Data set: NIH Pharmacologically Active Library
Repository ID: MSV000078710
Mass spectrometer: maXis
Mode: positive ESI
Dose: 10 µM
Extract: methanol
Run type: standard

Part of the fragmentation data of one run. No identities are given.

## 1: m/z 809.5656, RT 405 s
```text
Peak: 145.078 / 21
Peak: 197.133 / 18
Peak: 262.075 / 19
Peak: 265.142 / 24
Peak: 332.021 / 19
Peak: 457.869 / 19
Peak: 530.180 / 21
Peak: 771.008 / 25
Peak: 784.462 / 19
Peak: 809.555 / 100
```

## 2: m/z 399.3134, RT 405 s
```text
Peak: 95.088 / 11
Peak: 145.106 / 9
Peak: 193.088 / 9
Peak: 273.872 / 10
Peak: 292.805 / 10
Peak: 305.034 / 10
Peak: 311.080 / 13
Peak: 327.989 / 9
Peak: 357.233 / 9
Peak: 399.308 / 100
```

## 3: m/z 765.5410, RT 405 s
```text
Peak: 303.180 / 10
Peak: 360.109 / 10
Peak: 475.192 / 11
Peak: 491.155 / 12
Peak: 512.335 / 14
Peak: 543.437 / 16
Peak: 685.466 / 10
Peak: 686.438 / 16
Peak: 686.526 / 10
Peak: 765.532 / 100
```

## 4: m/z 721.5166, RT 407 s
```text
Peak: 215.102 / 10
Peak: 322.169 / 9
Peak: 374.308 / 14
Peak: 495.269 / 15
Peak: 524.056 / 9
Peak: 527.890 / 9
Peak: 551.338 / 14
Peak: 607.404 / 14
Peak: 685.438 / 100
Peak: 685.535 / 10
```

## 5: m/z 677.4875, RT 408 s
```text
Peak: 383.141 / 6
Peak: 439.202 / 14
Peak: 440.198 / 6
Peak: 495.265 / 12
Peak: 496.358 / 6
Peak: 551.328 / 18
Peak: 607.397 / 12
Peak: 608.385 / 9
Peak: 663.453 / 6
Peak: 677.479 / 100
```

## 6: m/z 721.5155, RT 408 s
```text
Peak: 158.966 / 11
Peak: 328.087 / 11
Peak: 439.211 / 10
Peak: 495.260 / 16
Peak: 607.408 / 10
Peak: 618.213 / 11
Peak: 685.436 / 100
Peak: 686.426 / 12
Peak: 718.488 / 12
Peak: 721.505 / 83
```

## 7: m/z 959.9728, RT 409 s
```text
Peak: 296.192 / 39
Peak: 297.244 / 75
Peak: 298.341 / 49
Peak: 327.932 / 38
Peak: 347.179 / 38
Peak: 666.854 / 38
Peak: 677.711 / 38
Peak: 685.423 / 44
Peak: 686.441 / 100
Peak: 760.456 / 46
```

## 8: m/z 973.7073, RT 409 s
```text
Peak: 133.983 / 13
Peak: 238.163 / 13
Peak: 311.259 / 100
Peak: 312.283 / 13
Peak: 446.821 / 16
Peak: 544.714 / 14
Peak: 685.429 / 54
Peak: 686.230 / 15
Peak: 686.432 / 34
Peak: 687.419 / 13
```

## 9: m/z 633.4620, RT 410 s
```text
Peak: 101.059 / 5
Peak: 219.140 / 4
Peak: 278.902 / 4
Peak: 292.798 / 4
Peak: 340.282 / 4
Peak: 441.703 / 4
Peak: 444.279 / 4
Peak: 623.835 / 5
Peak: 630.586 / 4
Peak: 633.455 / 100
```

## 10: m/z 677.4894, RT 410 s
```text
Peak: 383.143 / 19
Peak: 439.206 / 17
Peak: 439.280 / 8
Peak: 495.260 / 34
Peak: 496.317 / 8
Peak: 551.327 / 32
Peak: 552.322 / 9
Peak: 607.390 / 19
Peak: 663.460 / 14
Peak: 677.484 / 100
```

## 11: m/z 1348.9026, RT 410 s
```text
Peak: 685.435 / 100
Peak: 686.441 / 40
Peak: 687.436 / 12
Peak: 688.434 / 6
```

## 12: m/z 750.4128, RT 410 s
```text
Peak: 249.154 / 16
Peak: 685.436 / 45
Peak: 686.440 / 27
Peak: 693.355 / 35
Peak: 709.384 / 100
Peak: 710.383 / 51
Peak: 711.377 / 64
Peak: 712.379 / 41
Peak: 727.452 / 18
Peak: 750.418 / 15
```

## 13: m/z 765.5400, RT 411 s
```text
Peak: 101.071 / 23
Peak: 101.113 / 19
Peak: 108.082 / 19
Peak: 215.055 / 19
Peak: 250.195 / 18
Peak: 362.963 / 17
Peak: 435.758 / 21
Peak: 685.436 / 20
Peak: 686.437 / 20
Peak: 765.533 / 100
```

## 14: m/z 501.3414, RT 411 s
```text
Peak: 145.969 / 25
Peak: 178.129 / 19
Peak: 185.894 / 18
Peak: 196.795 / 19
Peak: 235.892 / 18
Peak: 263.007 / 21
Peak: 306.085 / 16
Peak: 385.153 / 17
Peak: 428.860 / 23
Peak: 501.341 / 100
```

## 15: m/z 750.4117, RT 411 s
```text
Peak: 132.992 / 14
Peak: 521.236 / 12
Peak: 685.445 / 26
Peak: 693.333 / 27
Peak: 694.346 / 14
Peak: 695.346 / 22
Peak: 709.383 / 100
Peak: 710.377 / 44
Peak: 711.381 / 37
Peak: 712.390 / 21
```

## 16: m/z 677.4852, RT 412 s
```text
Peak: 383.137 / 43
Peak: 439.197 / 100
Peak: 493.687 / 21
Peak: 495.264 / 85
Peak: 496.257 / 24
Peak: 551.328 / 55
Peak: 607.392 / 51
Peak: 608.398 / 33
Peak: 664.463 / 29
Peak: 677.482 / 41
```

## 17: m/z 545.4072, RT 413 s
```text
Peak: 174.881 / 6
Peak: 211.104 / 7
Peak: 324.918 / 7
Peak: 391.136 / 7
Peak: 407.280 / 6
Peak: 468.108 / 7
Peak: 477.882 / 6
Peak: 480.317 / 7
Peak: 543.117 / 9
Peak: 545.401 / 100
```

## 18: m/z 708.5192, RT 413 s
```text
Peak: 234.183 / 24
Peak: 383.135 / 25
Peak: 439.207 / 100
Peak: 495.266 / 72
Peak: 496.272 / 39
Peak: 551.324 / 94
Peak: 552.339 / 22
Peak: 607.391 / 82
Peak: 608.402 / 24
Peak: 663.449 / 39
```

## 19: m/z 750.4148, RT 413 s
```text
Peak: 247.210 / 14
Peak: 653.321 / 20
Peak: 656.323 / 25
Peak: 685.441 / 16
Peak: 693.353 / 21
Peak: 694.357 / 22
Peak: 695.340 / 15
Peak: 709.385 / 100
Peak: 710.392 / 44
Peak: 711.376 / 52
```

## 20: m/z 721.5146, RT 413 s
```text
Peak: 195.073 / 9
Peak: 330.992 / 9
Peak: 495.254 / 14
Peak: 502.138 / 8
Peak: 551.323 / 12
Peak: 664.449 / 8
Peak: 682.928 / 9
Peak: 685.439 / 100
Peak: 702.414 / 10
Peak: 721.507 / 39
```

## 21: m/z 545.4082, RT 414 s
```text
Peak: 230.035 / 3
Peak: 232.921 / 4
Peak: 289.162 / 4
Peak: 398.193 / 3
Peak: 405.951 / 3
Peak: 462.556 / 4
Peak: 501.304 / 4
Peak: 513.286 / 4
Peak: 536.877 / 3
Peak: 545.402 / 100
```

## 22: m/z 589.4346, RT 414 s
```text
Peak: 161.098 / 25
Peak: 205.032 / 30
Peak: 299.204 / 27
Peak: 306.164 / 25
Peak: 322.894 / 25
Peak: 379.807 / 31
Peak: 414.262 / 25
Peak: 562.356 / 25
Peak: 586.719 / 29
Peak: 589.430 / 100
```

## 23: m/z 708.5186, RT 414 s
```text
Peak: 383.147 / 33
Peak: 439.201 / 53
Peak: 495.265 / 90
Peak: 496.259 / 23
Peak: 551.331 / 100
Peak: 552.322 / 42
Peak: 607.388 / 55
Peak: 608.386 / 32
Peak: 619.406 / 26
Peak: 706.438 / 24
```

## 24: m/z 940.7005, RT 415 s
```text
Peak: 205.115 / 14
Peak: 276.176 / 14
Peak: 277.281 / 14
Peak: 662.393 / 14
Peak: 685.430 / 100
Peak: 686.428 / 46
Peak: 687.446 / 24
Peak: 688.440 / 22
Peak: 756.891 / 14
Peak: 938.944 / 14
```

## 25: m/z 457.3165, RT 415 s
```text
Peak: 173.096 / 74
Peak: 181.062 / 85
Peak: 184.039 / 83
Peak: 189.079 / 100
Peak: 195.062 / 100
Peak: 213.069 / 74
Peak: 245.819 / 77
Peak: 273.069 / 85
Peak: 309.209 / 89
Peak: 325.815 / 79
```

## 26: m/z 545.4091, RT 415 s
```text
Peak: 158.893 / 10
Peak: 158.991 / 10
Peak: 180.977 / 11
Peak: 226.945 / 14
Peak: 238.104 / 10
Peak: 290.212 / 11
Peak: 399.072 / 10
Peak: 437.841 / 10
Peak: 483.362 / 10
Peak: 545.403 / 100
```

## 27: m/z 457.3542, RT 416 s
```text
Peak: 143.007 / 78
Peak: 151.892 / 100
Peak: 155.028 / 95
Peak: 156.051 / 66
Peak: 189.808 / 59
Peak: 201.118 / 69
Peak: 215.888 / 73
Peak: 262.126 / 61
Peak: 299.680 / 73
Peak: 364.086 / 61
```

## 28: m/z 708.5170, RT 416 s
```text
Peak: 68.077 / 22
Peak: 327.080 / 26
Peak: 383.137 / 26
Peak: 439.211 / 36
Peak: 495.265 / 100
Peak: 551.325 / 74
Peak: 553.316 / 25
Peak: 607.391 / 48
Peak: 608.392 / 31
Peak: 664.451 / 25
```

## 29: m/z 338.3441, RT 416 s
```text
Peak: 112.087 / 15
Peak: 133.068 / 16
Peak: 133.983 / 15
Peak: 150.094 / 35
Peak: 152.106 / 17
Peak: 160.960 / 15
Peak: 195.088 / 40
Peak: 224.129 / 100
Peak: 225.130 / 21
Peak: 336.253 / 66
```

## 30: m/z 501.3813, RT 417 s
```text
Peak: 121.099 / 10
Peak: 153.165 / 12
Peak: 172.989 / 12
Peak: 191.063 / 12
Peak: 238.129 / 10
Peak: 410.480 / 11
Peak: 451.447 / 10
Peak: 451.866 / 11
Peak: 497.444 / 10
Peak: 501.376 / 100
```

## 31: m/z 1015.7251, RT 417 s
```text
Peak: 169.056 / 10
Peak: 266.157 / 8
Peak: 349.132 / 8
Peak: 351.264 / 8
Peak: 355.271 / 13
Peak: 356.279 / 10
Peak: 414.858 / 9
Peak: 685.430 / 100
Peak: 686.440 / 64
Peak: 687.449 / 10
```

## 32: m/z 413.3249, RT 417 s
```text
Peak: 112.982 / 10
Peak: 117.091 / 10
Peak: 119.081 / 10
Peak: 133.097 / 12
Peak: 147.108 / 11
Peak: 171.091 / 10
Peak: 257.232 / 10
Peak: 269.127 / 13
Peak: 369.254 / 13
Peak: 413.324 / 100
```

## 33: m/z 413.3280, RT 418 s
```text
Peak: 104.933 / 55
Peak: 112.855 / 47
Peak: 147.120 / 100
Peak: 172.981 / 52
Peak: 217.056 / 49
Peak: 287.028 / 47
Peak: 325.815 / 56
Peak: 346.411 / 48
Peak: 375.379 / 58
Peak: 379.109 / 51
```

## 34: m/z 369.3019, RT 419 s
```text
Peak: 102.995 / 68
Peak: 133.061 / 76
Peak: 165.086 / 63
Peak: 168.911 / 60
Peak: 231.944 / 68
Peak: 241.000 / 100
Peak: 263.039 / 81
Peak: 285.851 / 61
Peak: 351.158 / 68
Peak: 367.329 / 69
```

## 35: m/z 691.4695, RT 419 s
```text
Peak: 220.935 / 11
Peak: 427.240 / 13
Peak: 511.277 / 12
Peak: 607.403 / 13
Peak: 619.900 / 13
Peak: 656.546 / 11
Peak: 687.445 / 19
Peak: 688.445 / 52
Peak: 689.465 / 15
Peak: 691.461 / 100
```

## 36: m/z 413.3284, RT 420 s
```text
Peak: 119.085 / 63
Peak: 135.117 / 66
Peak: 153.062 / 58
Peak: 161.091 / 54
Peak: 188.142 / 62
Peak: 226.128 / 73
Peak: 269.803 / 56
Peak: 283.695 / 55
Peak: 285.212 / 58
Peak: 305.051 / 100
```

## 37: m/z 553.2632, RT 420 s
```text
Peak: 162.905 / 13
Peak: 248.290 / 16
Peak: 420.231 / 15
Peak: 441.296 / 12
Peak: 451.984 / 16
Peak: 482.964 / 12
Peak: 493.443 / 14
Peak: 551.327 / 13
Peak: 551.360 / 25
Peak: 553.259 / 100
```

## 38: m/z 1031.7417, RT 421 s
```text
Peak: 93.070 / 9
Peak: 116.047 / 9
Peak: 119.051 / 9
Peak: 213.848 / 10
Peak: 311.916 / 10
Peak: 368.259 / 9
Peak: 369.300 / 100
Peak: 370.253 / 12
Peak: 370.295 / 25
Peak: 685.435 / 18
```

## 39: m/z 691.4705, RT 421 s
```text
Peak: 102.084 / 26
Peak: 129.984 / 26
Peak: 135.110 / 36
Peak: 348.886 / 30
Peak: 607.389 / 26
Peak: 687.428 / 34
Peak: 687.455 / 60
Peak: 688.433 / 100
Peak: 689.457 / 32
Peak: 691.463 / 29
```

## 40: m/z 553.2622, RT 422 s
```text
Peak: 107.083 / 21
Peak: 115.078 / 19
Peak: 165.012 / 19
Peak: 199.091 / 22
Peak: 251.112 / 22
Peak: 271.273 / 23
Peak: 285.109 / 20
Peak: 415.893 / 20
Peak: 550.632 / 34
Peak: 553.257 / 100
```

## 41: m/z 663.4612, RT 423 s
```text
Peak: 327.078 / 56
Peak: 383.141 / 84
Peak: 384.141 / 25
Peak: 439.204 / 100
Peak: 440.207 / 22
Peak: 495.266 / 98
Peak: 496.268 / 36
Peak: 551.327 / 41
Peak: 552.331 / 18
Peak: 607.391 / 14
```

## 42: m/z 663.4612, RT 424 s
```text
Peak: 251.046 / 15
Peak: 327.078 / 46
Peak: 383.140 / 77
Peak: 384.141 / 24
Peak: 439.202 / 100
Peak: 440.206 / 39
Peak: 495.265 / 98
Peak: 496.267 / 37
Peak: 551.329 / 38
Peak: 552.330 / 16
```

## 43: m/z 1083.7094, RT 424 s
```text
Peak: 153.056 / 15
Peak: 154.057 / 8
Peak: 361.240 / 10
Peak: 421.255 / 100
Peak: 422.259 / 42
Peak: 423.243 / 9
Peak: 423.272 / 18
Peak: 425.279 / 10
Peak: 685.428 / 17
Peak: 686.433 / 15
```

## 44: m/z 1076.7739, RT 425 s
```text
Peak: 171.068 / 6
Peak: 275.329 / 6
Peak: 413.254 / 6
Peak: 413.322 / 100
Peak: 414.324 / 22
Peak: 415.330 / 9
Peak: 419.285 / 10
Peak: 421.251 / 10
Peak: 685.436 / 24
Peak: 686.455 / 6
```

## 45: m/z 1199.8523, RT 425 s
```text
Peak: 336.824 / 13
Peak: 537.390 / 100
Peak: 538.400 / 40
Peak: 539.400 / 25
Peak: 539.536 / 14
Peak: 542.531 / 13
Peak: 685.430 / 55
Peak: 686.433 / 52
Peak: 688.425 / 13
Peak: 930.686 / 18
```

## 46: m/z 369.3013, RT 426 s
```text
Peak: 173.017 / 24
Peak: 184.115 / 17
Peak: 209.093 / 34
Peak: 213.095 / 28
Peak: 229.799 / 15
Peak: 285.030 / 27
Peak: 327.225 / 31
Peak: 367.233 / 17
Peak: 369.296 / 100
```

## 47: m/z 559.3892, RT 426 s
```text
Peak: 180.917 / 16
Peak: 189.846 / 21
Peak: 209.980 / 16
Peak: 217.053 / 17
Peak: 350.173 / 15
Peak: 352.703 / 18
Peak: 362.242 / 16
Peak: 386.195 / 22
Peak: 556.373 / 15
Peak: 559.384 / 100
```

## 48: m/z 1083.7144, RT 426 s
```text
Peak: 72.935 / 21
Peak: 171.068 / 20
Peak: 273.114 / 19
Peak: 361.242 / 24
Peak: 421.252 / 100
Peak: 422.259 / 50
Peak: 423.266 / 18
Peak: 425.128 / 22
Peak: 685.437 / 40
Peak: 686.434 / 23
```

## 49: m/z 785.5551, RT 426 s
```text
Peak: 65.091 / 17
Peak: 83.043 / 16
Peak: 97.048 / 19
Peak: 98.102 / 20
Peak: 122.096 / 100
Peak: 123.094 / 20
Peak: 124.084 / 26
Peak: 296.069 / 17
Peak: 495.267 / 44
Peak: 685.438 / 44
```

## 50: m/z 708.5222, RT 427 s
```text
Peak: 327.079 / 25
Peak: 383.142 / 30
Peak: 439.202 / 87
Peak: 440.216 / 24
Peak: 495.263 / 100
Peak: 496.270 / 38
Peak: 551.327 / 43
Peak: 552.327 / 29
Peak: 607.392 / 86
Peak: 608.392 / 41
```

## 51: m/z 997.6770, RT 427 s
```text
Peak: 335.217 / 21
Peak: 336.220 / 9
Peak: 663.442 / 3
Peak: 664.462 / 3
Peak: 685.435 / 100
Peak: 686.438 / 46
Peak: 687.441 / 13
Peak: 688.449 / 4
```

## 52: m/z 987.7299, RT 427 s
```text
Peak: 83.916 / 11
Peak: 281.146 / 11
Peak: 324.067 / 10
Peak: 325.271 / 100
Peak: 326.275 / 12
Peak: 327.279 / 12
Peak: 685.433 / 56
Peak: 686.431 / 41
Peak: 687.435 / 21
Peak: 688.446 / 11
```

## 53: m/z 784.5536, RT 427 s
```text
Peak: 122.062 / 10
Peak: 122.096 / 100
Peak: 123.096 / 31
Peak: 124.090 / 16
Peak: 250.138 / 10
Peak: 439.206 / 10
Peak: 452.772 / 9
Peak: 496.270 / 9
Peak: 747.391 / 10
Peak: 781.543 / 10
```

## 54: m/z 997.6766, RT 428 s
```text
Peak: 335.219 / 33
Peak: 336.219 / 5
Peak: 685.434 / 100
Peak: 686.438 / 52
Peak: 687.441 / 10
Peak: 688.436 / 3
```

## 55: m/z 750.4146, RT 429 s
```text
Peak: 653.315 / 10
Peak: 685.434 / 34
Peak: 686.431 / 14
Peak: 693.337 / 15
Peak: 694.333 / 14
Peak: 696.338 / 8
Peak: 709.378 / 100
Peak: 710.383 / 26
Peak: 711.381 / 54
Peak: 712.379 / 23
```

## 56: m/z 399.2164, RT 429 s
```text
Peak: 113.041 / 67
Peak: 128.015 / 70
Peak: 151.096 / 69
Peak: 178.883 / 100
Peak: 243.074 / 97
Peak: 245.021 / 89
Peak: 264.041 / 78
Peak: 280.079 / 75
Peak: 344.654 / 73
Peak: 364.067 / 67
```

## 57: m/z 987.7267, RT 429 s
```text
Peak: 129.991 / 45
Peak: 266.849 / 42
Peak: 307.189 / 43
Peak: 325.259 / 75
Peak: 326.272 / 66
Peak: 327.340 / 42
Peak: 440.853 / 45
Peak: 673.298 / 42
Peak: 685.433 / 95
Peak: 686.447 / 100
```

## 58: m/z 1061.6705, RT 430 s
```text
Peak: 312.205 / 4
Peak: 360.655 / 4
Peak: 399.210 / 100
Peak: 399.296 / 4
Peak: 400.214 / 45
Peak: 401.211 / 16
Peak: 402.209 / 4
Peak: 469.879 / 4
Peak: 685.441 / 6
Peak: 687.448 / 4
```

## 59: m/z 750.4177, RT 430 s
```text
Peak: 351.087 / 11
Peak: 523.324 / 11
Peak: 685.430 / 30
Peak: 693.355 / 32
Peak: 695.353 / 13
Peak: 709.375 / 100
Peak: 710.385 / 59
Peak: 711.376 / 58
Peak: 712.385 / 19
Peak: 748.578 / 12
```

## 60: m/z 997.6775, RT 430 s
```text
Peak: 332.278 / 18
Peak: 333.286 / 32
Peak: 335.135 / 19
Peak: 335.220 / 42
Peak: 339.244 / 19
Peak: 607.383 / 24
Peak: 608.412 / 22
Peak: 663.423 / 23
Peak: 685.434 / 100
Peak: 686.440 / 69
```

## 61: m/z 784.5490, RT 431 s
```text
Peak: 122.096 / 100
Peak: 439.215 / 15
Peak: 451.782 / 13
Peak: 496.274 / 16
Peak: 550.241 / 14
Peak: 607.390 / 15
Peak: 608.393 / 11
Peak: 685.439 / 13
Peak: 686.432 / 12
Peak: 747.443 / 11
```

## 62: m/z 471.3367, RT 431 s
```text
Peak: 133.063 / 19
Peak: 158.094 / 14
Peak: 233.027 / 19
Peak: 309.286 / 17
Peak: 325.310 / 21
Peak: 329.321 / 15
Peak: 437.288 / 14
Peak: 440.728 / 15
Peak: 462.655 / 13
Peak: 471.331 / 100
```

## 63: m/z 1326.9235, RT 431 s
```text
Peak: 439.203 / 23
Peak: 495.263 / 100
Peak: 496.268 / 36
Peak: 551.330 / 79
Peak: 552.329 / 42
Peak: 553.340 / 15
Peak: 607.391 / 55
Peak: 608.399 / 52
Peak: 663.454 / 70
Peak: 664.461 / 46
```

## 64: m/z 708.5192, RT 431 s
```text
Peak: 383.141 / 38
Peak: 384.142 / 17
Peak: 439.205 / 66
Peak: 440.211 / 29
Peak: 495.265 / 100
Peak: 496.268 / 34
Peak: 551.325 / 31
Peak: 552.329 / 25
Peak: 607.396 / 20
Peak: 608.409 / 16
```

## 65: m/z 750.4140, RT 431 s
```text
Peak: 495.258 / 15
Peak: 521.222 / 17
Peak: 685.439 / 47
Peak: 693.345 / 32
Peak: 694.349 / 16
Peak: 695.357 / 26
Peak: 709.378 / 100
Peak: 710.383 / 56
Peak: 711.381 / 68
Peak: 712.380 / 36
```

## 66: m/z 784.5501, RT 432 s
```text
Peak: 92.050 / 19
Peak: 122.097 / 100
Peak: 124.089 / 31
Peak: 125.091 / 20
Peak: 362.656 / 21
Peak: 495.263 / 25
Peak: 496.273 / 31
Peak: 551.324 / 19
Peak: 607.386 / 24
Peak: 685.445 / 39
```

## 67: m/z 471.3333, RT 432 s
```text
Peak: 196.078 / 11
Peak: 203.073 / 11
Peak: 227.948 / 17
Peak: 244.156 / 12
Peak: 339.163 / 10
Peak: 343.159 / 16
Peak: 355.183 / 13
Peak: 384.801 / 12
Peak: 431.266 / 13
Peak: 471.331 / 100
```

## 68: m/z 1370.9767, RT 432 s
```text
Peak: 495.263 / 22
Peak: 551.327 / 35
Peak: 552.333 / 28
Peak: 607.393 / 40
Peak: 608.385 / 25
Peak: 663.456 / 100
Peak: 664.455 / 61
Peak: 665.470 / 14
Peak: 708.511 / 19
Peak: 709.515 / 13
```

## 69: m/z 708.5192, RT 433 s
```text
Peak: 327.081 / 17
Peak: 383.141 / 24
Peak: 439.201 / 76
Peak: 440.212 / 23
Peak: 495.265 / 100
Peak: 496.266 / 32
Peak: 551.331 / 47
Peak: 552.334 / 19
Peak: 607.392 / 36
Peak: 608.396 / 19
```

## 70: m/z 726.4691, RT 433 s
```text
Peak: 685.435 / 100
Peak: 686.438 / 42
Peak: 687.442 / 11
```

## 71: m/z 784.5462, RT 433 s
```text
Peak: 94.064 / 14
Peak: 122.095 / 100
Peak: 123.094 / 31
Peak: 124.084 / 33
Peak: 495.272 / 14
Peak: 496.259 / 21
Peak: 551.319 / 15
Peak: 608.393 / 17
Peak: 629.901 / 14
Peak: 685.433 / 37
```

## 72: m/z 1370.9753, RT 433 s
```text
Peak: 495.271 / 22
Peak: 496.268 / 17
Peak: 551.329 / 36
Peak: 552.332 / 14
Peak: 607.389 / 59
Peak: 608.378 / 18
Peak: 663.453 / 100
Peak: 664.457 / 20
Peak: 708.508 / 22
Peak: 709.509 / 17
```

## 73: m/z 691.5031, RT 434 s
```text
Peak: 294.968 / 13
Peak: 383.150 / 14
Peak: 551.324 / 24
Peak: 607.372 / 21
Peak: 647.429 / 13
Peak: 647.521 / 14
Peak: 686.459 / 12
Peak: 687.441 / 38
Peak: 688.443 / 100
Peak: 691.495 / 51
```

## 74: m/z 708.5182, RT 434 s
```text
Peak: 383.143 / 32
Peak: 439.197 / 71
Peak: 441.209 / 32
Peak: 495.263 / 88
Peak: 496.266 / 33
Peak: 551.328 / 100
Peak: 552.327 / 36
Peak: 607.387 / 83
Peak: 608.391 / 31
Peak: 705.476 / 49
```

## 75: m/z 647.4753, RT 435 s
```text
Peak: 147.091 / 6
Peak: 147.117 / 6
Peak: 191.019 / 7
Peak: 276.149 / 6
Peak: 308.184 / 6
Peak: 409.141 / 7
Peak: 456.837 / 6
Peak: 541.304 / 7
Peak: 645.490 / 6
Peak: 647.468 / 100
```

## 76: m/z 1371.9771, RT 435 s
```text
Peak: 495.274 / 34
Peak: 551.324 / 55
Peak: 552.325 / 26
Peak: 607.388 / 58
Peak: 608.383 / 24
Peak: 663.454 / 100
Peak: 664.452 / 51
Peak: 685.430 / 13
Peak: 708.512 / 36
Peak: 709.521 / 16
```

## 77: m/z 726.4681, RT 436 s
```text
Peak: 685.434 / 100
Peak: 686.438 / 48
Peak: 687.438 / 13
```

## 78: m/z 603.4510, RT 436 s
```text
Peak: 175.078 / 15
Peak: 186.936 / 11
Peak: 187.070 / 11
Peak: 230.128 / 20
Peak: 235.137 / 11
Peak: 362.678 / 11
Peak: 430.213 / 18
Peak: 454.420 / 10
Peak: 601.476 / 11
Peak: 603.445 / 100
```

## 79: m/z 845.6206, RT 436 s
```text
Peak: 128.148 / 29
Peak: 178.163 / 41
Peak: 185.109 / 46
Peak: 186.102 / 34
Peak: 186.127 / 32
Peak: 188.103 / 38
Peak: 562.325 / 29
Peak: 685.425 / 100
Peak: 686.436 / 46
Peak: 845.618 / 79
```

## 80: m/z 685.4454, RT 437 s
```text
Peak: 496.262 / 94
Peak: 497.265 / 100
```

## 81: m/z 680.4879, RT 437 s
```text
Peak: 327.077 / 21
Peak: 383.140 / 36
Peak: 439.203 / 72
Peak: 440.201 / 17
Peak: 495.264 / 100
Peak: 496.268 / 47
Peak: 551.326 / 66
Peak: 552.325 / 28
Peak: 607.387 / 41
Peak: 608.392 / 30
```

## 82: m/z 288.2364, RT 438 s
```text
Peak: 215.130 / 11
Peak: 216.135 / 19
Peak: 217.141 / 15
Peak: 230.151 / 14
Peak: 242.153 / 13
Peak: 258.186 / 18
Peak: 263.153 / 14
Peak: 272.200 / 100
Peak: 273.202 / 44
Peak: 274.208 / 20
```

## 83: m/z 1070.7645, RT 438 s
```text
Peak: 150.091 / 15
Peak: 164.105 / 13
Peak: 221.176 / 20
Peak: 236.161 / 23
Peak: 250.173 / 30
Peak: 266.172 / 13
Peak: 406.284 / 19
Peak: 685.430 / 100
Peak: 686.437 / 64
Peak: 687.443 / 14
```

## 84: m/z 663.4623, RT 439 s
```text
Peak: 327.078 / 41
Peak: 383.140 / 76
Peak: 384.143 / 21
Peak: 439.204 / 100
Peak: 440.206 / 35
Peak: 495.264 / 93
Peak: 496.268 / 40
Peak: 551.329 / 36
Peak: 552.332 / 20
Peak: 607.390 / 14
```

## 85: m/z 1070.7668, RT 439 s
```text
Peak: 221.175 / 17
Peak: 250.176 / 71
Peak: 266.174 / 17
Peak: 404.323 / 17
Peak: 406.140 / 16
Peak: 407.294 / 16
Peak: 409.310 / 15
Peak: 413.257 / 15
Peak: 685.431 / 100
Peak: 686.436 / 47
```

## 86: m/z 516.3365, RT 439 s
```text
Peak: 121.098 / 73
Peak: 133.100 / 40
Peak: 143.102 / 37
Peak: 168.092 / 37
Peak: 200.875 / 43
Peak: 257.248 / 100
Peak: 455.303 / 40
Peak: 493.274 / 37
Peak: 509.810 / 38
Peak: 513.529 / 40
```

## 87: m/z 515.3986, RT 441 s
```text
Peak: 173.130 / 13
Peak: 176.102 / 13
Peak: 255.741 / 14
Peak: 257.247 / 28
Peak: 257.280 / 13
Peak: 275.256 / 13
Peak: 352.700 / 14
Peak: 375.217 / 13
Peak: 484.864 / 13
Peak: 515.393 / 100
```

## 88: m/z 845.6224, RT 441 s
```text
Peak: 185.110 / 33
Peak: 191.085 / 28
Peak: 207.099 / 34
Peak: 449.224 / 28
Peak: 561.345 / 46
Peak: 649.376 / 27
Peak: 685.431 / 67
Peak: 686.436 / 37
Peak: 843.613 / 29
Peak: 845.615 / 100
```

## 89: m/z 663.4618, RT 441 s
```text
Peak: 251.047 / 11
Peak: 327.079 / 38
Peak: 383.141 / 81
Peak: 384.143 / 14
Peak: 439.203 / 100
Peak: 440.207 / 37
Peak: 495.268 / 82
Peak: 496.268 / 28
Peak: 551.328 / 34
Peak: 552.332 / 17
```

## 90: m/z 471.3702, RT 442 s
```text
Peak: 152.187 / 22
Peak: 179.142 / 18
Peak: 250.060 / 47
Peak: 251.065 / 29
Peak: 251.162 / 21
Peak: 259.773 / 19
Peak: 306.124 / 100
Peak: 307.144 / 19
Peak: 362.187 / 65
Peak: 414.101 / 19
```

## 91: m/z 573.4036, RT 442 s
```text
Peak: 59.031 / 96
Peak: 65.945 / 75
Peak: 190.090 / 100
Peak: 206.989 / 82
Peak: 245.230 / 64
Peak: 323.266 / 76
Peak: 397.316 / 58
Peak: 459.287 / 91
Peak: 526.437 / 69
Peak: 535.214 / 62
```

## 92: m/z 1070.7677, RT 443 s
```text
Peak: 206.149 / 7
Peak: 221.174 / 18
Peak: 236.163 / 8
Peak: 250.179 / 30
Peak: 251.182 / 9
Peak: 362.298 / 6
Peak: 413.274 / 8
Peak: 685.434 / 100
Peak: 686.437 / 50
Peak: 687.446 / 18
```

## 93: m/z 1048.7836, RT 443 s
```text
Peak: 383.311 / 100
Peak: 384.311 / 39
Peak: 495.263 / 46
Peak: 496.270 / 31
Peak: 551.328 / 61
Peak: 607.390 / 49
Peak: 608.391 / 27
Peak: 663.448 / 34
Peak: 664.460 / 26
Peak: 686.455 / 26
```

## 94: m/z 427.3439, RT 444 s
```text
Peak: 171.031 / 100
Peak: 207.172 / 79
Peak: 233.185 / 83
Peak: 268.040 / 85
Peak: 277.169 / 92
Peak: 337.165 / 92
Peak: 347.145 / 79
Peak: 351.244 / 100
Peak: 394.283 / 88
Peak: 423.161 / 94
```

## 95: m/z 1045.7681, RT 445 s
```text
Peak: 383.224 / 59
Peak: 383.313 / 100
Peak: 384.218 / 12
Peak: 384.313 / 19
Peak: 385.225 / 15
Peak: 607.384 / 15
Peak: 685.433 / 84
Peak: 686.438 / 25
Peak: 687.447 / 15
Peak: 692.424 / 18
```

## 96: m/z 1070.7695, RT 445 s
```text
Peak: 362.304 / 15
Peak: 405.290 / 23
Peak: 406.255 / 23
Peak: 406.371 / 17
Peak: 407.319 / 17
Peak: 408.241 / 16
Peak: 532.914 / 17
Peak: 663.442 / 16
Peak: 685.431 / 100
Peak: 686.437 / 29
```

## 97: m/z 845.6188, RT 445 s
```text
Peak: 185.110 / 51
Peak: 185.132 / 34
Peak: 186.118 / 42
Peak: 279.086 / 34
Peak: 603.343 / 28
Peak: 685.425 / 71
Peak: 686.424 / 41
Peak: 734.500 / 26
Peak: 842.652 / 29
Peak: 845.608 / 100
```

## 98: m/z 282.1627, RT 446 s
```text
Peak: 76.023 / 21
Peak: 119.945 / 21
Peak: 128.058 / 20
Peak: 135.082 / 24
Peak: 150.031 / 23
Peak: 183.066 / 25
Peak: 185.115 / 32
Peak: 226.097 / 100
Peak: 235.095 / 20
Peak: 282.160 / 52
```

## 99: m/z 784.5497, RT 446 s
```text
Peak: 122.097 / 100
Peak: 123.093 / 16
Peak: 124.086 / 19
Peak: 495.263 / 9
Peak: 496.271 / 15
Peak: 551.323 / 16
Peak: 552.325 / 11
Peak: 607.393 / 12
Peak: 685.436 / 11
Peak: 686.418 / 6
```

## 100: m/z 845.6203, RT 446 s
```text
Peak: 185.111 / 100
Peak: 187.099 / 34
Peak: 279.084 / 36
Peak: 543.328 / 32
Peak: 551.321 / 46
Peak: 673.465 / 33
Peak: 685.424 / 78
Peak: 686.436 / 56
Peak: 842.652 / 40
Peak: 845.611 / 98
```

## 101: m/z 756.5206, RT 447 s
```text
Peak: 94.063 / 35
Peak: 95.058 / 18
Peak: 221.095 / 20
Peak: 224.890 / 18
Peak: 685.434 / 53
Peak: 686.434 / 72
Peak: 687.452 / 22
Peak: 696.352 / 32
Peak: 711.382 / 39
Peak: 712.375 / 100
```

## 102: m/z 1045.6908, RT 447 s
```text
Peak: 383.213 / 28
Peak: 383.275 / 22
Peak: 383.301 / 25
Peak: 384.283 / 14
Peak: 385.289 / 16
Peak: 495.260 / 22
Peak: 607.384 / 18
Peak: 685.437 / 100
Peak: 686.440 / 61
Peak: 692.914 / 26
```

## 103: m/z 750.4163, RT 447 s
```text
Peak: 387.207 / 10
Peak: 653.322 / 9
Peak: 685.432 / 18
Peak: 693.345 / 40
Peak: 694.347 / 12
Peak: 695.347 / 24
Peak: 709.377 / 100
Peak: 710.379 / 59
Peak: 711.377 / 77
Peak: 712.380 / 25
```

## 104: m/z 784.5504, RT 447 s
```text
Peak: 107.070 / 10
Peak: 122.096 / 100
Peak: 123.095 / 27
Peak: 124.088 / 24
Peak: 439.192 / 9
Peak: 495.265 / 17
Peak: 551.330 / 9
Peak: 552.343 / 10
Peak: 607.385 / 12
Peak: 663.459 / 9
```

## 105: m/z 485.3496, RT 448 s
```text
Peak: 133.095 / 15
Peak: 138.134 / 17
Peak: 198.126 / 19
Peak: 271.177 / 14
Peak: 282.051 / 17
Peak: 306.207 / 15
Peak: 308.166 / 19
Peak: 404.769 / 15
Peak: 457.254 / 13
Peak: 485.345 / 100
```

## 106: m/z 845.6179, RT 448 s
```text
Peak: 112.878 / 31
Peak: 180.110 / 39
Peak: 185.114 / 66
Peak: 279.086 / 41
Peak: 362.144 / 31
Peak: 673.468 / 63
Peak: 675.474 / 43
Peak: 686.436 / 46
Peak: 733.481 / 46
Peak: 845.608 / 100
```

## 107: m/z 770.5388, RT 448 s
```text
Peak: 81.011 / 19
Peak: 108.080 / 100
Peak: 109.078 / 52
Peak: 110.083 / 24
Peak: 112.091 / 17
Peak: 437.274 / 18
Peak: 496.267 / 19
Peak: 685.435 / 65
Peak: 686.448 / 27
Peak: 767.986 / 21
```

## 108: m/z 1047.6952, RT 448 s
```text
Peak: 383.273 / 16
Peak: 385.231 / 36
Peak: 385.286 / 8
Peak: 386.234 / 13
Peak: 663.416 / 10
Peak: 663.454 / 10
Peak: 685.433 / 100
Peak: 686.435 / 54
Peak: 687.442 / 13
Peak: 691.415 / 14
```

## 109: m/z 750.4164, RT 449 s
```text
Peak: 653.316 / 11
Peak: 685.433 / 17
Peak: 693.349 / 35
Peak: 694.351 / 19
Peak: 695.344 / 14
Peak: 696.353 / 17
Peak: 709.379 / 100
Peak: 710.385 / 60
Peak: 711.375 / 57
Peak: 712.380 / 23
```

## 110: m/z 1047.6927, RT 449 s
```text
Peak: 385.230 / 29
Peak: 386.235 / 12
Peak: 495.262 / 7
Peak: 685.430 / 100
Peak: 686.437 / 48
Peak: 687.449 / 18
Peak: 691.397 / 5
Peak: 692.414 / 8
Peak: 692.909 / 5
Peak: 693.403 / 5
```

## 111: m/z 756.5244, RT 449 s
```text
Peak: 94.066 / 37
Peak: 428.133 / 19
Peak: 685.441 / 100
Peak: 686.438 / 39
Peak: 692.426 / 18
Peak: 695.333 / 17
Peak: 696.340 / 50
Peak: 711.381 / 42
Peak: 712.380 / 67
Peak: 713.381 / 25
```

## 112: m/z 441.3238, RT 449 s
```text
Peak: 147.117 / 51
Peak: 191.139 / 33
Peak: 222.019 / 34
Peak: 262.048 / 39
Peak: 264.095 / 29
Peak: 352.681 / 83
Peak: 353.178 / 100
Peak: 354.174 / 54
Peak: 403.201 / 67
Peak: 441.323 / 85
```

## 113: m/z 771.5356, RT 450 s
```text
Peak: 108.079 / 100
Peak: 109.076 / 26
Peak: 491.389 / 18
Peak: 495.267 / 22
Peak: 582.393 / 19
Peak: 652.315 / 20
Peak: 685.437 / 22
Peak: 686.440 / 30
Peak: 727.381 / 20
Peak: 755.303 / 19
```

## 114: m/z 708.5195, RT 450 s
```text
Peak: 383.143 / 16
Peak: 439.202 / 25
Peak: 495.266 / 100
Peak: 496.273 / 15
Peak: 551.332 / 49
Peak: 552.333 / 27
Peak: 607.394 / 27
Peak: 608.393 / 19
Peak: 663.464 / 17
Peak: 705.488 / 13
```

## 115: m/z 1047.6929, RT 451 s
```text
Peak: 383.285 / 5
Peak: 385.233 / 25
Peak: 386.240 / 11
Peak: 663.461 / 3
Peak: 685.435 / 100
Peak: 686.438 / 54
Peak: 687.444 / 15
Peak: 692.396 / 4
Peak: 703.431 / 4
Peak: 704.435 / 4
```

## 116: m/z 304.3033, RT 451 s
```text
Peak: 158.099 / 32
Peak: 188.136 / 29
Peak: 230.153 / 30
Peak: 246.188 / 32
Peak: 271.227 / 32
Peak: 286.219 / 56
Peak: 287.225 / 38
Peak: 294.944 / 34
Peak: 302.243 / 100
Peak: 304.305 / 66
```

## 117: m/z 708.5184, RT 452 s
```text
Peak: 383.145 / 26
Peak: 439.202 / 40
Peak: 495.268 / 100
Peak: 496.271 / 29
Peak: 551.327 / 44
Peak: 607.391 / 39
Peak: 608.395 / 12
Peak: 687.478 / 13
Peak: 705.513 / 30
Peak: 706.509 / 17
```

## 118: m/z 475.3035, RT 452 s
```text
Peak: 251.047 / 87
Peak: 252.049 / 21
Peak: 307.110 / 100
Peak: 308.112 / 26
Peak: 329.213 / 9
Peak: 345.157 / 11
Peak: 363.175 / 23
Peak: 364.171 / 18
Peak: 365.183 / 11
Peak: 437.272 / 9
```
